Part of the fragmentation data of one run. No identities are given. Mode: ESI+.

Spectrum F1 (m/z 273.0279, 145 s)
    80.0480/6
    82.0386/4
    83.0537/3
    92.0488/30
    92.9492/3
    93.0399/2
    93.0536/7
    93.0683/4
    97.0484/4
    97.0641/7
    108.0438/100
    109.0482/13
    110.0589/10
    116.0283/6
    117.0714/4
    131.0836/4
    132.0585/3
    133.0696/4
    137.0571/6
    141.0777/4
    144.0929/3
    146.0670/3
    149.0948/4
    155.0881/3
    156.0109/24
    157.0144/6
    158.0085/5
    163.1102/2
    165.0926/3
    177.0913/3
    178.9778/4
    179.1065/3
    180.0718/3
    223.1386/4
    234.0685/3
    241.0357/3

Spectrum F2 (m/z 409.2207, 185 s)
    94.0431/8
    111.0468/11
    135.0775/11
    139.0792/8
    147.0774/8
    156.0894/8
    161.0950/13
    163.1133/10
    167.0726/10
    175.1501/9
    178.0788/9
    199.1069/9
    203.1313/10
    209.1152/9
    211.0985/8
    221.0890/11
    223.1190/8
    225.1444/9
    227.0621/11
    228.1684/9
    233.1527/8
    262.9963/9
    263.0695/8
    283.0721/9
    310.1566/8
    347.2394/8
    349.1629/10
    350.1660/12
    357.0488/8
    366.2018/8
    390.2064/8
    391.1698/8
    391.2124/29
    392.2153/11
    407.2027/30
    409.2197/100

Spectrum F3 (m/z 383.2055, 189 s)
    125.0953/3
    156.1389/65
    157.1436/9
    183.1495/100
    184.1524/15
    185.1521/2
    205.1328/9
    223.1308/2
    295.1153/2
    381.2245/5
    383.2016/2

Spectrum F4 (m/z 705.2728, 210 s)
    137.0581/14
    155.0720/8
    159.1217/6
    162.0997/6
    163.0719/9
    177.0582/8
    177.0928/19
    179.0364/7
    181.0490/100
    197.1136/6
    199.0605/8
    219.1015/6
    221.1184/8
    227.1253/6
    234.0654/7
    279.1184/6
    283.1419/7
    301.1097/8
    303.0912/8
    315.1267/6
    320.0430/8
    325.0881/7
    328.1307/6
    343.0966/11
    351.1796/9
    355.1343/6
    363.1761/8
    365.1935/11
    367.2022/8
    379.1754/9
    379.2106/7
    381.2220/7
    393.2231/7
    465.2329/6
    485.1509/7
    703.2841/6

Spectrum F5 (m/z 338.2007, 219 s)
    95.0833/43
    107.1304/42
    119.0841/43
    125.0596/47
    127.0787/53
    131.0945/35
    133.0928/42
    135.1130/48
    137.0604/36
    145.0980/44
    147.0919/45
    153.0910/64
    166.0795/49
    167.0922/53
    169.1009/55
    188.1237/43
    195.0198/45
    195.1070/36
    203.0623/39
    207.1042/43
    219.0768/29
    219.1095/43
    239.0706/48
    241.0423/39
    245.1509/49
    277.1489/39
    284.1620/44
    291.0935/34
    296.1014/42
    336.1847/27
    338.2050/100

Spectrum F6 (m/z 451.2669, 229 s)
    93.0718/7
    103.8780/7
    109.0995/11
    133.0974/8
    139.0768/7
    147.0483/8
    153.0906/12
    155.1090/11
    159.1135/8
    161.0595/12
    163.1113/10
    167.0663/8
    168.0588/7
    197.1250/8
    203.1141/9
    215.0486/7
    219.0592/7
    223.1368/10
    245.1368/7
    259.1510/8
    267.1234/9
    275.1274/8
    289.0571/8
    289.1451/10
    293.1367/7
    305.0766/7
    333.1682/9
    335.1826/17
    336.1947/7
    363.2139/10
    393.2287/10
    405.2475/8
    416.2760/8
    433.2543/10
    449.2510/38
    451.2663/100

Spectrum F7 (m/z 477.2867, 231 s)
    82.0694/10
    83.0864/10
    91.0526/8
    92.0567/9
    107.0458/9
    111.0825/8
    121.0633/14
    123.0821/16
    123.1185/8
    125.0952/8
    138.0968/10
    151.0755/12
    175.1068/9
    181.1185/11
    189.1143/9
    193.1221/11
    209.1382/9
    213.1197/9
    231.1318/8
    233.1502/19
    249.1456/20
    251.1630/100
    252.1673/11
    285.1228/9
    291.0582/8
    292.1873/10
    317.0955/8
    335.1814/10
    341.1285/8
    365.2191/10
    398.1850/10
    417.2192/8
    417.2843/9
    463.2341/8
    475.2391/9
    475.2691/8

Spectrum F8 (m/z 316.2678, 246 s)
    85.1044/2
    93.0691/3
    95.0866/7
    105.0321/4
    119.0928/2
    137.1352/4
    155.1443/21
    156.1441/2
    212.2009/100
    213.2040/13

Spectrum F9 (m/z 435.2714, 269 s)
    110.9838/4
    119.0862/3
    123.0428/3
    124.0904/3
    125.1004/3
    135.1251/4
    139.0744/3
    165.1307/3
    171.0955/4
    174.1042/4
    177.0490/6
    183.0812/5
    205.0909/3
    206.1581/3
    207.1356/4
    213.1102/7
    215.0661/3
    216.1041/3
    233.1163/5
    235.1006/3
    236.0563/3
    245.1517/3
    248.1406/4
    249.1497/5
    267.1364/4
    267.1591/3
    278.0684/4
    298.0267/3
    298.2159/4
    327.1470/3
    335.1781/4
    346.1341/3
    375.2156/3
    383.1957/3
    433.2569/14
    435.2714/100

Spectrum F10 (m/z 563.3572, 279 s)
    123.0695/7
    127.1145/7
    133.1065/7
    137.0613/10
    149.0972/7
    157.0860/7
    165.1294/8
    167.0714/13
    177.0498/9
    187.0815/9
    189.0935/10
    195.1020/10
    213.0992/7
    219.1018/8
    251.1256/9
    261.0901/8
    295.1513/11
    318.2964/7
    335.1808/8
    340.1359/8
    349.2048/7
    355.2557/7
    359.1855/9
    363.2084/9
    371.1471/12
    421.2546/15
    445.2544/16
    447.2674/9
    452.2352/7
    505.3168/9
    525.3403/8
    536.6334/7
    547.3184/7
    560.3230/12
    561.3356/48
    563.3644/100

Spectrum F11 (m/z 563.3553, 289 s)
    96.0886/10
    107.0868/13
    125.0615/12
    143.0911/16
    149.0592/12
    151.0792/12
    155.1105/14
    161.0819/11
    175.0862/10
    175.1099/13
    189.1125/17
    207.1000/14
    217.0719/11
    227.1246/22
    231.1162/20
    234.1688/10
    245.1429/12
    251.1316/12
    253.1395/10
    291.1187/10
    297.1133/12
    307.1853/11
    309.1686/14
    341.1953/14
    363.2043/11
    371.1729/10
    378.2685/10
    419.2328/11
    421.2631/10
    447.2673/21
    503.2476/10
    505.3050/17
    538.3731/11
    545.3295/10
    561.3414/49
    563.3514/100

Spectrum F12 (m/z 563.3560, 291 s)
    107.0848/10
    124.0836/15
    135.0857/9
    135.1181/9
    138.9709/10
    149.0958/10
    169.0851/16
    217.1424/12
    227.1357/9
    245.1353/13
    265.1403/11
    268.2080/10
    277.2083/13
    291.1258/11
    305.2097/10
    335.1906/13
    337.1616/10
    340.1283/14
    347.2146/11
    365.2300/12
    385.2232/22
    415.2238/10
    421.2577/13
    445.2507/12
    447.2720/21
    449.2943/10
    451.2657/12
    503.2870/10
    505.3186/11
    525.2806/12
    544.2684/10
    545.3393/11
    560.3322/14
    561.2341/12
    561.3356/64
    563.3524/100

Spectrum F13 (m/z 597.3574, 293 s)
    107.0890/12
    111.0803/8
    143.1026/7
    149.0522/7
    152.1141/8
    153.0943/7
    163.1537/7
    165.0927/11
    167.1033/11
    191.1070/7
    195.1197/8
    209.1152/8
    223.1358/8
    226.1110/8
    227.1286/15
    233.0890/8
    235.0995/9
    249.0440/8
    251.1337/11
    255.1368/8
    257.3076/9
    272.1098/8
    283.1503/9
    293.1069/9
    299.0830/7
    335.1848/9
    350.2587/8
    358.2121/9
    423.1902/16
    453.2013/7
    504.3122/10
    559.2548/8
    595.2560/10
    595.3121/15
    595.3500/24
    597.3588/100

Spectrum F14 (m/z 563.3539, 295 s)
    83.0883/11
    125.0962/13
    135.0852/12
    137.0574/11
    149.1309/9
    151.0722/8
    163.1132/9
    167.0723/9
    171.1010/10
    173.0960/11
    189.1145/21
    191.1077/12
    191.1448/8
    213.1128/12
    217.1506/9
    227.1277/20
    234.0928/9
    245.1396/22
    247.1715/10
    273.1096/9
    279.1555/16
    319.1571/10
    355.2116/15
    373.2195/11
    374.2238/8
    393.1819/8
    401.2155/20
    421.2433/8
    445.2561/10
    504.3054/9
    543.3130/11
    544.2880/11
    560.3195/9
    561.2703/10
    561.3360/39
    563.3545/100

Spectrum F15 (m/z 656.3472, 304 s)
    118.0800/6
    127.1078/6
    141.0934/6
    148.9890/100
    150.9827/11
    151.1186/8
    153.0884/8
    155.0684/6
    155.1169/6
    161.0974/7
    179.1053/9
    184.0801/7
    193.0972/6
    194.1252/6
    195.1365/9
    224.1373/6
    227.1245/6
    245.1447/7
    251.1605/7
    272.1297/6
    308.9634/9
    327.0030/6
    331.1129/6
    331.1566/36
    333.2445/6
    347.1226/6
    347.1822/7
    365.1325/16
    367.1306/8
    383.1371/10
    401.1508/9
    453.2428/6
    473.1187/12
    639.3516/6
    641.3271/6
    654.3703/8

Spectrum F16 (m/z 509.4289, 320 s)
    71.9846/3
    79.0558/3
    93.0696/4
    95.0847/3
    97.0661/4
    105.0687/6
    107.0537/3
    111.0446/3
    123.0831/5
    125.0973/4
    133.1006/4
    145.1299/4
    155.1030/3
    157.0860/3
    161.0958/4
    165.0675/3
    167.1049/3
    169.0619/3
    179.1245/3
    194.0890/3
    205.1227/4
    213.1719/3
    251.1698/4
    266.2100/100
    267.1570/13
    267.2111/16
    268.2115/4
    269.1189/3
    279.1253/4
    279.1885/3
    293.1804/4
    304.2122/4
    313.1444/5
    362.3018/3
    435.3419/3
    507.3199/5

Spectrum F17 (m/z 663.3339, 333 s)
    125.0548/3
    125.0954/5
    127.1098/3
    129.0571/3
    133.0861/3
    133.1407/3
    137.1317/3
    143.1127/3
    151.0757/3
    159.1190/3
    165.0899/3
    184.0724/7
    185.1159/3
    205.1195/4
    207.1008/3
    209.1165/4
    211.0943/3
    213.1007/3
    227.1274/9
    241.1375/5
    249.1067/20
    250.1141/5
    251.1726/3
    278.1395/3
    327.2516/3
    330.2531/3
    337.2772/4
    383.1956/3
    437.2143/9
    475.2279/18
    476.2316/8
    477.2445/3
    643.3895/4
    661.3301/5
    661.3804/4
    663.3325/100

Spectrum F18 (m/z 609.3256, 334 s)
    111.0814/10
    125.0956/13
    139.0741/10
    143.0976/8
    145.0673/9
    155.1053/10
    161.1350/8
    175.0985/9
    195.0970/11
    203.1449/8
    209.0760/8
    211.0914/10
    213.1018/8
    219.1354/13
    222.0725/8
    227.1227/10
    228.1334/9
    235.1694/8
    245.1410/12
    251.1379/10
    261.1451/9
    267.1228/12
    267.1538/13
    293.1764/9
    297.1296/13
    309.0169/9
    317.2380/14
    400.2438/10
    421.2173/44
    422.2206/10
    437.2133/27
    571.3578/9
    606.2999/14
    607.2898/40
    607.3411/24
    609.3259/100

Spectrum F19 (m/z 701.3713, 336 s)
    91.0391/8
    97.0248/9
    107.0827/9
    125.0953/23
    129.0910/7
    135.1137/7
    138.0989/8
    155.0706/8
    164.1241/9
    181.1136/14
    184.0701/18
    189.1168/8
    205.1196/8
    206.1362/8
    211.1052/12
    215.1475/8
    227.1277/20
    245.1519/8
    249.1357/8
    335.1992/8
    347.0975/10
    369.2292/9
    381.0197/8
    385.1630/9
    385.2256/8
    391.2340/13
    392.2322/8
    393.2981/10
    447.2354/9
    459.2706/11
    473.2152/8
    539.3149/8
    585.7788/8
    680.0672/8
    699.4158/14
    701.3713/100

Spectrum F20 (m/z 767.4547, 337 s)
    85.1044/8
    163.1099/13
    173.0940/7
    177.1173/7
    184.0748/11
    191.1346/8
    193.1165/9
    195.1058/8
    207.1384/9
    211.0949/12
    213.1138/7
    223.0771/8
    228.1300/13
    250.1169/8
    267.1591/8
    287.1641/11
    295.2348/7
    345.2158/7
    368.1399/8
    371.1816/7
    382.1912/8
    438.2117/9
    443.2032/7
    469.2431/7
    473.2072/11
    477.2751/8
    515.2944/9
    579.3100/11
    579.3551/19
    580.3541/14
    697.3508/8
    709.8169/8
    749.4469/9
    764.4493/9
    765.4266/20
    767.4521/100

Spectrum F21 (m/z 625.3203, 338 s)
    123.0709/10
    125.0924/11
    150.1362/9
    159.1161/11
    165.0905/10
    189.1206/12
    209.1167/17
    211.0951/21
    227.1317/21
    228.1332/11
    289.9501/10
    293.2061/9
    334.1614/11
    344.1956/10
    393.9646/12
    409.3251/10
    415.2122/9
    435.2329/15
    437.2100/51
    439.2252/15
    455.9846/17
    475.9943/10
    477.9931/11
    478.9851/15
    525.3902/13
    540.0109/16
    541.0040/14
    547.3848/66
    548.3809/15
    558.0068/17
    563.1002/10
    571.3337/9
    622.0286/100
    623.0305/56
    623.3387/42
    625.3203/69

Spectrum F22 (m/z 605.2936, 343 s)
    123.0763/8
    125.0483/7
    125.0943/27
    132.1065/7
    135.0780/10
    147.1170/8
    149.0952/9
    155.1377/6
    189.1124/20
    190.1054/9
    193.1191/13
    223.1364/8
    227.1257/24
    228.1350/7
    241.1408/10
    245.1358/19
    269.1383/7
    333.2028/7
    339.2584/7
    363.2253/8
    397.2168/12
    398.2289/8
    401.2238/7
    413.1973/7
    415.2351/11
    449.2686/8
    460.3043/7
    485.3470/7
    486.3426/9
    537.3252/7
    553.3427/8
    567.3058/7
    585.3743/8
    587.3400/9
    603.3749/21
    605.2923/100

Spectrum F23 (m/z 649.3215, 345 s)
    95.0828/5
    110.0687/5
    133.0880/7
    138.0990/7
    143.1073/7
    149.0010/6
    149.1347/5
    153.0907/13
    161.0972/7
    169.1136/6
    184.0749/9
    189.1129/9
    205.1225/7
    227.1267/6
    228.1334/8
    275.1336/6
    283.1252/5
    293.1275/5
    303.1883/7
    345.1822/5
    362.1121/6
    383.2739/6
    395.2136/5
    411.1798/8
    422.1632/6
    422.8264/6
    437.2967/6
    447.2840/9
    461.2432/6
    529.3697/6
    535.8075/7
    547.3829/10
    646.4225/6
    647.3409/12
    647.4050/11
    649.3194/100

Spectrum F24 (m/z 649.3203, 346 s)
    95.0402/5
    125.0968/9
    128.1156/5
    145.0987/7
    150.0718/5
    180.1414/5
    184.0711/10
    195.1002/7
    205.1198/5
    215.1419/5
    225.1132/5
    227.1268/14
    230.1336/5
    245.1328/6
    250.1798/5
    281.1284/5
    291.1930/5
    293.2235/6
    295.1869/6
    319.2017/8
    327.2190/5
    331.1568/5
    331.1907/7
    339.1637/9
    381.1717/10
    381.2184/5
    393.1539/9
    406.2723/6
    423.2321/5
    423.2854/6
    487.2283/5
    530.3855/6
    533.3124/6
    591.3383/6
    647.3498/13
    649.3207/100

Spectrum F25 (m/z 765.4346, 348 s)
    96.0934/7
    140.0742/8
    151.1185/7
    159.1292/9
    165.0875/12
    171.1074/8
    181.0861/11
    189.1149/10
    209.1178/7
    211.0980/9
    213.1631/9
    215.1477/8
    218.1551/9
    227.1279/8
    228.1319/12
    228.2041/8
    241.1408/10
    245.1395/9
    275.1635/10
    276.2116/10
    279.1869/8
    280.1909/8
    293.2153/8
    372.2356/8
    382.1761/10
    397.2240/7
    437.2157/10
    438.1968/7
    467.2046/8
    532.3656/10
    577.3329/33
    579.3228/8
    695.3954/8
    762.4423/9
    763.4219/21
    765.4394/100

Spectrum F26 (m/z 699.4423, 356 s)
    94.0739/5
    125.0974/6
    130.0705/5
    139.0368/5
    153.1253/7
    157.1035/4
    169.0930/5
    169.1888/4
    181.1228/5
    183.1026/4
    209.1181/6
    213.1092/6
    227.1272/7
    228.1266/4
    240.1362/4
    269.1288/5
    275.2033/5
    295.1879/5
    302.2738/4
    381.1655/8
    393.2686/4
    407.2042/5
    415.2379/8
    439.2440/5
    442.2123/5
    452.2861/5
    454.1176/4
    455.2242/5
    510.2193/5
    524.3868/5
    583.4429/5
    605.4240/19
    606.4264/5
    681.4301/4
    697.4260/13
    699.4426/100

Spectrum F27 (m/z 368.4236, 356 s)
    95.0480/6
    103.0660/6
    109.0745/7
    109.1008/7
    111.1223/6
    124.0283/7
    172.9870/7
    180.9897/6
    199.0336/6
    208.9696/6
    225.0983/7
    249.1163/6
    265.1124/6
    268.2595/21
    269.0569/7
    368.4250/100

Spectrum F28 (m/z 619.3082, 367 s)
    93.0662/6
    103.0372/6
    133.1040/5
    142.0822/6
    153.0900/6
    154.9292/5
    160.1330/5
    165.1231/6
    170.0730/6
    176.1409/5
    189.1127/5
    191.1067/8
    198.1324/7
    206.0886/5
    213.1185/6
    217.1559/5
    227.1249/16
    228.1286/6
    275.1367/5
    287.9551/5
    321.2400/6
    327.0635/5
    337.2335/6
    355.2251/5
    393.9688/7
    414.9556/5
    419.2953/6
    458.0038/6
    475.9993/7
    477.9885/19
    500.3518/9
    540.0032/15
    541.0071/8
    558.0186/8
    563.3255/8
    619.3083/100

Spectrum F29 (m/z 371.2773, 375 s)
    93.0678/2
    97.0956/2
    116.0890/1
    122.0690/1
    123.0766/2
    133.0584/2
    135.0412/2
    149.1322/1
    168.0821/1
    217.1863/1
    219.1707/3
    268.0054/1
    268.2617/4
    269.2623/3
    283.2334/1
    316.2961/1
    324.3297/1
    368.3886/2
    368.4247/4
    369.4279/10
    371.2765/100

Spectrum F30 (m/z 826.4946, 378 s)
    95.0889/4
    113.0410/4
    125.0967/8
    143.1053/6
    171.1033/11
    172.1085/4
    182.1087/5
    184.0591/4
    189.1123/18
    209.1211/6
    217.1450/7
    227.0893/6
    227.1276/83
    227.1747/4
    228.1313/19
    245.1389/100
    246.1437/16
    247.1473/4
    265.1615/5
    269.1652/4
    313.2269/4
    313.2732/60
    314.2756/12
    353.1838/5
    387.2424/5
    409.1684/5
    437.2604/5
    483.3645/37
    484.3689/11
    488.2144/4
    626.3389/4
    749.4976/4
    793.4896/5
    823.4918/5
    823.5366/6
    824.1337/5

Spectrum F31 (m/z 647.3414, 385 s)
    107.0851/4
    125.0975/8
    127.1394/5
    135.0876/4
    138.1040/4
    145.1853/4
    157.1112/4
    177.1141/7
    179.1461/6
    184.0710/4
    187.1608/5
    195.1395/4
    205.1236/7
    213.1015/4
    215.1101/5
    227.1286/5
    246.1458/4
    273.1460/4
    293.1891/8
    293.2140/6
    321.2026/4
    335.1821/5
    349.1854/6
    349.2417/5
    365.2489/4
    387.1677/4
    415.2401/5
    459.2399/4
    488.1393/4
    505.2540/4
    527.3893/8
    528.3880/4
    530.7087/5
    644.3853/4
    645.3970/8
    647.3430/100

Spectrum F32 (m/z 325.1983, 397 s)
    79.0415/16
    81.0656/14
    95.0886/14
    104.0748/19
    107.0807/15
    161.1351/13
    175.1065/13
    186.2211/100
    187.2288/11
    198.0905/15
    205.1224/16
    223.0590/13
    325.2025/9

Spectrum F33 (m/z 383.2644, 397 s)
    90.0518/59
    107.0742/43
    109.1014/55
    166.9786/43
    263.0829/43
    324.3275/100
    325.3320/69
    362.2297/36
    381.3386/45

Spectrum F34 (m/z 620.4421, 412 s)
    133.0880/2
    149.9460/2
    153.1009/1
    165.1262/2
    184.0764/2
    195.0994/2
    199.1322/3
    213.1112/1
    227.1292/2
    247.1404/2
    261.1459/2
    276.1626/1
    277.1430/1
    283.2627/6
    289.9418/2
    295.1155/2
    295.2113/2
    305.1650/2
    311.2619/3
    321.1742/2
    333.1722/2
    349.2500/2
    354.9824/1
    397.2199/2
    415.9677/2
    416.2429/1
    433.9725/1
    439.2405/2
    477.9973/2
    507.3273/2
    540.0089/5
    558.0182/2
    570.3634/2
    617.4181/3
    618.3435/2
    620.4432/100

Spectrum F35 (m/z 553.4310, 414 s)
    89.0610/10
    99.0441/9
    111.1148/9
    117.0889/8
    121.0998/8
    127.0787/9
    133.0855/17
    135.0806/9
    144.1863/8
    155.0139/9
    169.1656/8
    175.1450/8
    177.1144/17
    179.0740/10
    186.1269/8
    197.1279/8
    215.1392/8
    218.1701/8
    227.0927/9
    239.1476/7
    241.1041/8
    255.2319/100
    256.2349/25
    267.1548/8
    278.1848/9
    284.2661/7
    387.3164/9
    405.1977/8
    411.2088/8
    419.3291/8
    425.2999/8
    471.3675/16
    472.3647/9
    551.2452/8
    551.3511/11
    551.3953/13

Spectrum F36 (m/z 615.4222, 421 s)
    81.0711/8
    93.0894/7
    97.0639/10
    99.0737/8
    147.0434/7
    149.1000/8
    149.1227/7
    161.0973/7
    161.1302/7
    181.1264/8
    207.1470/9
    208.1341/8
    215.1478/8
    230.0853/7
    233.0947/8
    233.1190/8
    237.1651/7
    247.2089/10
    251.1193/8
    255.1209/9
    269.1026/11
    307.1508/10
    309.2380/8
    317.1738/10
    329.1743/7
    333.2116/7
    335.2332/9
    340.2902/8
    384.1949/9
    404.1678/9
    409.2441/8
    492.3362/8
    548.2050/8
    612.3006/10
    613.4066/7
    615.4205/100

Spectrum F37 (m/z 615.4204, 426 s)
    109.1036/6
    123.0388/5
    145.0881/6
    147.0797/5
    149.0939/12
    151.1136/5
    155.1066/6
    157.0860/5
    161.1276/6
    193.1219/6
    197.0997/6
    215.1477/6
    241.1687/5
    247.1337/6
    255.1558/5
    267.1036/5
    297.1938/5
    301.1425/5
    311.2942/9
    317.1717/8
    335.2138/5
    349.1743/5
    361.2070/5
    365.2757/5
    376.2228/7
    395.3563/5
    396.3712/5
    425.3058/5
    438.3283/5
    439.0726/6
    468.3503/5
    481.2813/6
    497.3429/5
    497.3795/11
    613.3259/6
    615.4203/100

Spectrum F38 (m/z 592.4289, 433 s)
    81.0708/3
    99.0440/2
    135.1153/2
    157.1007/3
    159.1211/2
    197.1306/3
    232.0652/3
    283.2609/2
    317.1803/2
    393.3453/3
    411.3628/100
    412.3667/26
    413.3663/4
    429.3746/3
    437.2337/3
    515.3932/4
    589.3726/3
    589.4276/17
    589.8586/4
    590.4315/15
    592.4288/3

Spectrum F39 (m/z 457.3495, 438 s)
    85.0290/6
    85.0639/6
    95.0855/8
    97.0660/10
    107.0816/6
    109.1014/6
    111.1159/7
    121.1006/10
    122.0291/6
    135.1136/6
    136.1184/8
    173.1383/7
    177.1624/13
    178.1714/5
    189.1654/6
    191.1795/4
    207.0637/6
    237.1588/6
    239.1410/7
    259.2471/9
    260.2446/4
    265.1468/6
    280.1241/6
    283.2674/12
    284.2622/6
    339.3227/10
    395.3244/6
    455.1683/5
    457.3484/100

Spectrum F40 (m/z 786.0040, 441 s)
    89.0598/5
    111.0823/4
    132.9892/3
    133.0882/6
    137.0617/5
    155.0705/6
    177.1145/8
    184.0724/4
    195.1240/3
    213.1165/5
    221.1359/3
    225.1109/4
    239.1502/5
    243.1227/5
    261.1339/4
    267.2678/5
    269.1358/6
    283.1711/5
    293.2104/3
    305.1616/5
    311.2942/100
    312.2996/23
    313.2986/5
    327.2032/4
    331.1698/4
    349.1879/5
    393.2122/8
    437.2341/11
    481.2675/10
    525.2884/4
    615.4470/6
    659.4695/4
    697.3502/3
    704.5135/3
    748.5252/4
    783.5159/4

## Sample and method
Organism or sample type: Homo sapiens
Acquired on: maXis
Preparation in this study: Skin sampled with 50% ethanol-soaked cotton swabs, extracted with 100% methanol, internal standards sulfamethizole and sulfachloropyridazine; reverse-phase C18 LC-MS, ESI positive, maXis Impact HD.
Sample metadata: treatment: immunosuppressant therapy after organ transplant; side: Right; material: hand skin swab; extract: methanol 100%; clinical group: transplant recipients, chronic illness; method: reverse phase C18, ESI positive, maXis Impact HD; time: lab visit
Dataset: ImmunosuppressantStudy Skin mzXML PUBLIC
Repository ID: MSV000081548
